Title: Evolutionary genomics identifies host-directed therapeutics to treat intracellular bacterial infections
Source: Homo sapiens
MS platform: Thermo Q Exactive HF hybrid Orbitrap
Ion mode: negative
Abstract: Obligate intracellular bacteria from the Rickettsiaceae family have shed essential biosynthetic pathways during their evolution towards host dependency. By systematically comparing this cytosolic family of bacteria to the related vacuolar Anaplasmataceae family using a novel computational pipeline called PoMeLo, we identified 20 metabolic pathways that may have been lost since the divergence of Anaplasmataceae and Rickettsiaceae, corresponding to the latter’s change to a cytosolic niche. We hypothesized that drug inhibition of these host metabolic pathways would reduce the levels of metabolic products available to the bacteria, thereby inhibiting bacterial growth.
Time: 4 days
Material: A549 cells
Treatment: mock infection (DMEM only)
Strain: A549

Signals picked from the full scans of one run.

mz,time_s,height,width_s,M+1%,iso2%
913.613,423,3.3e5,5,72,-
1060.837,423,3.1e5,5,78,23
847.647,423,2.7e5,5,-,-
804.592,424,1.2e6,6,56,15
886.701,424,3.4e5,5,-,-
642.512,424,2.7e5,6,49,-
710.537,424,1.9e5,5,-,-
1591.253,424,1.9e5,5,-,-
786.502,424,1.8e5,11,-,-
834.606,424,1.7e5,3,-,-
1541.237,424,1.6e6,3,97,54
766.577,424,1.5e6,7,50,17
662.501,424,3.1e5,3,-,-
702.605,424,2.5e5,6,-,-
1056.737,425,3.9e5,5,-,-
659.527,425,1.4e6,5,57,20
645.511,425,8.9e5,5,39,-
727.553,426,4.6e5,5,-,-
713.537,426,4.0e5,5,70,-
1030.742,426,2.9e5,6,83,-
953.696,426,8.2e5,8,-,-
301.787,426,4.4e5,10,-,-
1055.735,426,3.9e5,7,-,-
671.527,426,3.6e5,6,-,-
688.588,426,1.9e5,6,-,-
677.537,426,1.5e6,5,41,-
663.522,426,1.1e6,5,44,-
925.668,426,2.6e5,8,-,-
676.590,426,2.1e5,5,-,-
785.591,426,2.1e5,13,-,-
685.542,427,6.2e5,6,-,-
706.600,427,4.3e5,5,62,-
874.703,427,1.4e6,6,14,-
939.681,427,8.8e5,8,-,-
954.700,427,5.4e5,7,-,-
1568.256,427,3.4e5,8,-,-
848.688,427,3.3e5,5,-,-
690.606,427,3.0e5,4,41,-
834.671,427,2.7e5,5,-,-
850.647,427,2.0e5,8,-,-
672.530,427,1.9e5,4,-,-
828.662,428,7.6e5,5,-,-
687.578,428,2.0e5,5,-,-
824.421,428,2.0e5,5,-,-
838.435,428,1.9e5,5,-,-
694.602,428,5.2e5,5,41,-
680.585,428,3.5e5,5,-,-
854.432,428,2.1e5,4,50,-
529.232,428,1.8e5,4,-,-
702.382,429,8.5e5,5,46,-
720.616,429,7.2e5,5,54,17
784.587,429,4.3e5,15,-,-
1567.251,429,3.6e5,5,-,-
848.644,429,8.5e5,5,53,-
771.634,429,5.9e5,6,65,-
660.594,429,4.7e5,6,55,-
829.665,429,4.0e5,5,-,-
634.579,429,3.6e5,5,49,-
772.487,429,2.0e5,12,-,-
840.415,429,2.0e5,4,66,-
473.283,429,1.9e5,26,-,-
776.419,430,9.4e5,4,35,-
687.542,430,4.4e5,5,-,-
529.687,430,2.8e5,4,-,-
1569.260,430,2.2e5,6,-,-
759.403,430,2.0e5,4,-,-
877.667,430,1.8e5,8,-,-
731.576,430,1.6e6,12,27,-
762.403,430,8.1e5,5,43,17
927.682,430,4.3e5,5,-,-
449.436,430,3.4e5,6,37,-
913.666,430,3.4e5,6,66,-
529.250,430,2.3e5,4,-,-
748.572,430,1.8e5,5,-,-
697.575,430,9.3e5,4,43,-
779.394,430,3.3e5,3,61,-
670.556,430,2.8e5,4,48,33
716.560,430,2.0e5,8,-,-
774.588,430,1.8e5,5,-,-
1554.229,431,2.6e5,6,76,-
740.642,431,2.3e5,5,51,-
883.698,431,1.2e6,6,-,-
882.660,431,3.8e5,6,-,-
956.659,431,3.0e5,7,-,-
836.580,431,2.3e5,10,-,-
716.598,431,2.0e5,4,-,-
886.694,432,4.2e5,5,-,-
942.641,432,2.4e5,6,76,-
1580.244,432,1.9e5,9,92,-
743.617,432,5.0e5,5,50,21
938.659,432,2.2e5,5,-,-
898.657,433,7.5e5,9,73,-
883.656,433,3.0e5,9,-,-
717.602,433,2.3e5,4,-,-
841.654,433,2.1e5,4,41,-
634.409,433,1.7e5,5,-,-
613.505,433,2.0e5,5,-,-
627.521,434,5.3e5,5,38,-
766.577,434,4.8e5,6,-,-
769.625,434,4.7e5,6,61,-
877.628,434,2.2e5,5,-,-
834.625,434,1.3e6,7,60,43
799.650,434,9.9e5,6,32,7
845.658,434,9.7e5,4,54,-
940.678,435,5.0e5,7,48,-
1081.749,435,2.0e5,15,60,-
894.621,435,3.3e5,6,47,-
796.588,436,9.7e5,6,60,-
968.656,436,2.7e5,12,-,-
875.691,436,8.0e5,3,57,-
981.719,437,3.2e5,8,-,-
693.581,437,4.3e5,4,29,-
982.674,437,3.0e5,8,75,-
690.606,437,2.0e5,7,47,-
586.328,437,1.9e5,7,-,-
445.261,437,1.9e5,9,-,-
636.522,437,1.6e6,7,44,9
896.681,437,3.5e5,7,-,-
697.544,437,3.3e5,5,33,-
903.644,437,3.3e5,8,47,-
929.659,437,2.4e5,4,-,-
810.603,437,2.2e5,16,-,-
1180.794,437,2.1e5,4,77,-
732.545,437,1.9e5,6,71,-
413.291,437,1.7e5,35,-,-
912.672,438,1.5e6,9,72,26
696.572,438,9.0e5,5,-,-
966.688,438,7.0e5,5,63,-
863.644,438,6.7e5,11,-,-
910.700,438,5.9e5,8,53,-
681.557,438,5.5e5,5,-,-
952.668,438,5.1e5,4,-,-
845.612,438,3.1e5,12,-,-
748.368,438,2.3e5,4,-,-
976.703,438,2.2e5,6,-,-
982.723,438,2.0e5,9,-,-
610.580,438,7.6e5,5,42,-
596.565,438,5.8e5,4,47,-
670.556,438,5.5e5,5,46,39
660.595,438,4.4e5,6,-,-
301.787,438,3.6e5,3,-,-
969.662,438,3.0e5,11,-,-
832.645,438,2.8e5,8,-,-
715.554,438,2.6e5,8,-,-
777.594,438,2.5e5,7,-,-
744.623,438,2.3e5,5,-,-
312.172,438,2.3e5,10,-,-
908.686,438,2.2e5,9,-,-
994.675,438,2.1e5,8,-,-
1008.689,438,1.9e5,5,75,-
720.617,439,6.8e5,6,58,-
955.713,439,4.4e5,6,-,-
805.594,439,3.6e5,5,-,-
277.183,439,1.8e5,11,-,-
714.610,439,1.7e5,4,-,-
655.510,439,1.6e6,6,-,-
613.554,439,4.5e5,5,46,-
706.599,439,4.3e5,5,-,-
876.681,439,3.7e5,6,58,-
942.698,439,2.9e5,5,-,-
326.188,439,2.8e5,10,-,-
849.663,439,1.8e5,2,-,-
469.266,439,1.8e5,7,-,-
266.151,439,1.7e5,9,-,-
593.565,440,2.3e5,6,35,-
694.602,440,4.7e5,5,-,-
717.568,440,2.6e5,6,64,-
956.714,440,2.5e5,6,-,-
527.448,441,1.2e6,5,-,-
325.184,441,1.0e6,10,-,-
749.364,441,6.3e5,4,47,-
685.543,441,5.2e5,4,-,-
799.667,441,4.5e5,4,35,-
626.549,441,4.4e5,18,-,-
658.513,441,4.2e5,6,-,-
634.579,441,3.9e5,5,-,-
909.676,441,3.6e5,7,-,-
893.689,441,2.2e5,3,-,-
850.669,441,2.0e5,7,-,-
840.577,441,1.9e5,7,-,-
742.577,441,1.3e6,7,53,18
861.699,441,8.4e5,5,-,-
950.693,441,7.6e5,6,73,-
339.200,441,6.2e5,10,22,-
804.593,441,6.0e5,5,-,-
297.153,441,5.0e5,9,-,-
789.549,441,4.7e5,8,-,-
862.597,441,4.4e5,6,-,-
389.291,441,4.2e5,295,-,-
867.670,441,3.4e5,6,-,-
713.606,441,3.4e5,5,-,-
367.244,441,3.4e5,7,-,-
866.341,441,3.3e5,5,51,-
892.701,441,3.0e5,5,-,-
671.527,441,2.8e5,4,-,-
915.683,441,2.6e5,7,56,-
843.596,441,2.2e5,11,-,-
397.226,441,2.2e5,12,-,-
790.390,441,2.0e5,4,-,-
645.451,441,1.9e5,6,-,-
1587.277,441,1.9e5,6,134,-
808.667,441,1.5e6,5,68,16
742.334,441,1.1e6,4,34,49
628.546,441,9.5e5,5,47,33
936.676,441,7.2e5,5,46,-
695.597,441,6.7e5,6,38,-
309.174,441,4.6e5,10,-,-
882.664,441,3.6e5,4,-,-
393.285,441,2.7e5,5,-,-
269.249,441,2.2e5,11,-,-
699.498,441,1.8e5,7,-,-
851.674,442,1.5e6,4,46,13
664.590,442,1.5e6,5,51,13
311.169,442,1.3e6,9,-,-
265.148,442,1.2e6,10,-,-
654.564,442,1.0e6,4,-,-
819.636,442,9.2e5,6,66,32
768.593,442,6.5e5,5,46,-
661.591,442,6.2e5,4,45,-
782.652,442,5.3e5,5,-,-
1590.267,442,5.2e5,4,97,59
673.482,442,3.8e5,7,34,-
618.584,442,3.3e5,5,-,-
353.200,442,3.2e5,9,-,-
233.154,442,3.2e5,21,-,-
598.517,442,3.2e5,11,-,-
840.416,442,3.0e5,5,-,-
1582.260,442,2.9e5,6,115,66
760.515,442,2.6e5,5,-,-
633.344,442,1.9e5,12,-,-
1131.765,442,1.9e5,4,105,-
337.206,442,1.8e5,9,-,-
652.590,442,1.7e6,5,44,15
638.574,442,9.0e5,5,60,20
806.608,442,8.5e5,11,57,24
952.705,442,5.9e5,7,-,-
635.575,442,5.0e5,4,-,-
301.795,442,4.5e5,4,-,-
854.432,442,3.4e5,5,41,-
863.600,442,2.6e5,5,-,-
619.583,442,2.3e5,5,-,-
668.581,442,1.7e5,7,-,-
1564.251,442,1.7e5,4,-,-
671.468,442,1.7e5,9,-,-
857.406,443,7.0e5,4,42,-
1007.735,443,3.9e5,6,62,-
938.688,443,3.4e5,7,-,-
792.593,443,3.0e5,6,72,-
1565.254,443,2.7e5,3,60,-
592.568,443,2.6e5,4,-,-
669.581,443,2.4e5,4,-,-
693.624,443,2.3e5,5,-,-
658.557,443,1.7e5,3,-,-
685.575,443,5.1e5,7,41,-
939.686,443,4.0e5,7,51,-
922.661,443,3.5e5,6,76,-
416.022,443,2.0e5,6,-,-
783.656,444,3.5e5,5,-,-
637.599,444,2.2e5,7,-,-
818.631,444,1.3e6,5,-,-
953.702,444,5.9e5,7,-,-
924.677,444,3.3e5,6,65,-
779.394,444,2.7e5,5,-,-
930.623,444,2.0e5,7,-,-
622.579,445,4.8e5,6,-,-
301.786,445,3.1e5,7,-,-
516.409,445,5.7e5,5,31,-
636.597,445,4.8e5,5,-,-
694.396,445,4.3e5,5,38,-
762.405,445,2.4e5,4,41,-
904.608,446,1.7e5,4,56,-
894.707,447,4.0e5,6,64,-
889.676,447,2.0e5,6,-,-
967.712,447,2.0e5,5,-,-
644.599,447,8.9e5,5,58,12
872.641,447,4.9e5,9,-,-
880.607,447,4.8e5,10,52,-
692.558,447,4.1e5,7,30,-
928.686,447,3.9e5,6,-,-
1150.782,447,2.1e5,4,76,-
841.412,447,2.1e5,5,51,-
745.612,447,2.0e5,5,-,-
728.633,448,1.6e6,5,48,-
758.593,448,1.4e6,5,45,11
1210.806,448,9.8e5,5,61,29
824.421,448,3.7e5,4,42,-
838.437,448,3.5e5,4,-,-
1196.791,448,3.0e5,4,79,-
720.616,448,2.3e5,6,-,-
718.602,448,1.8e5,6,73,-
736.611,448,1.8e5,3,-,-
804.583,448,7.4e5,6,61,-
941.697,448,6.7e5,6,64,19
683.580,448,5.7e5,7,-,-
785.649,448,4.8e5,5,48,-
824.664,448,4.5e5,6,-,-
784.615,448,4.2e5,6,-,-
863.672,448,4.1e5,5,22,-
874.639,448,3.8e5,6,55,-
776.398,448,3.3e5,5,37,-
904.683,448,2.3e5,6,66,-
861.643,448,2.1e5,6,-,-
730.614,448,1.9e5,4,-,-
821.422,448,1.7e5,4,-,-
891.678,448,1.7e5,16,-,-
677.538,448,4.4e5,5,33,-
873.645,448,2.7e5,5,-,-
866.591,448,2.0e5,11,-,-
239.059,448,1.9e5,5,-,-
694.601,449,3.3e5,5,-,-
702.617,449,3.2e5,5,46,-
897.680,449,2.7e5,17,-,-
737.609,449,2.1e5,6,-,-
732.579,449,2.6e5,5,-,-
223.028,449,2.6e5,5,-,-
732.625,449,2.5e5,5,-,-
870.664,450,8.5e5,5,-,-
684.572,450,6.1e5,5,-,-
966.686,450,1.9e5,5,-,-
783.612,450,7.2e5,6,-,-
887.659,450,7.1e5,5,-,-
1057.749,450,6.6e5,7,70,27
686.568,450,2.1e5,4,-,-
871.662,451,1.0e6,4,-,-
648.594,451,5.2e5,5,42,-
914.687,451,3.4e5,8,-,-
940.667,452,4.0e5,6,-,-
901.673,452,3.4e5,10,-,-
915.723,452,1.7e5,3,55,-
848.639,452,1.4e6,5,61,65
1083.765,452,4.4e5,9,70,28
715.554,452,3.2e5,4,55,-
711.558,452,2.9e5,4,-,-
732.544,452,2.8e5,4,42,-
729.569,453,5.1e5,5,-,-
896.698,453,4.0e5,4,-,-
1220.826,453,3.1e5,5,85,-
734.613,453,2.9e5,17,-,-
893.679,453,2.6e5,8,-,-
830.606,453,2.0e5,5,49,-
892.719,453,1.8e5,10,-,-
845.645,453,1.7e5,2,-,-
834.662,453,1.1e6,5,51,14
954.687,453,5.6e5,6,55,18
971.708,453,5.5e5,6,62,23
712.558,453,3.2e5,5,33,-
926.651,453,2.0e5,4,57,-
820.646,454,1.0e6,6,44,14
806.610,454,7.1e5,5,61,-
957.691,454,5.3e5,6,61,-
832.622,454,2.7e5,8,66,-
941.677,454,1.9e5,3,-,-
886.656,454,1.8e5,3,-,-
786.460,454,2.2e5,5,51,-
892.673,455,5.1e5,6,-,-
865.658,455,2.6e5,6,-,-
675.667,455,2.2e5,6,49,-
437.437,455,2.2e5,6,-,-
697.543,455,2.2e5,6,47,-
794.609,455,2.0e5,14,-,-
812.384,455,1.9e5,4,47,-
885.712,455,5.7e5,5,-,-
661.543,455,4.0e5,5,-,-
301.788,455,2.3e5,3,-,-
762.403,455,2.1e5,5,-,-
826.400,455,2.1e5,5,40,-
647.527,456,2.2e5,5,41,-
1180.795,456,7.7e5,5,65,33
1048.754,456,3.9e5,5,58,-
870.706,456,3.7e5,6,-,-
1170.767,456,1.7e5,4,61,-
657.581,456,3.3e5,6,60,-
301.793,456,2.7e5,3,-,-
1276.813,456,2.2e5,5,88,35
728.630,457,1.2e6,9,41,-
687.606,457,7.8e5,5,44,-
644.599,457,4.5e5,6,60,-
713.605,457,3.4e5,8,50,-
929.667,457,3.1e5,5,36,-
1134.785,457,3.1e5,5,66,-
864.653,457,2.3e5,6,-,-
651.606,457,1.2e6,5,47,10
637.590,457,1.0e6,6,39,11
942.679,457,5.5e5,6,60,27
843.660,457,4.9e5,6,-,-
634.590,457,3.3e5,4,39,-
844.692,457,2.4e5,5,-,-
688.554,458,7.2e5,6,40,-
733.612,458,6.7e5,17,-,-
681.525,458,3.3e5,6,-,-
886.692,458,1.6e6,7,55,-
928.663,458,5.2e5,6,-,-
863.648,458,4.6e5,5,-,-
627.560,458,4.2e5,6,45,-
751.568,458,1.9e5,6,-,-
694.600,458,1.7e5,6,-,-
691.555,459,1.2e6,7,43,-
708.547,459,6.8e5,7,53,16
682.530,459,4.1e5,5,-,-
898.699,459,5.5e5,7,62,-
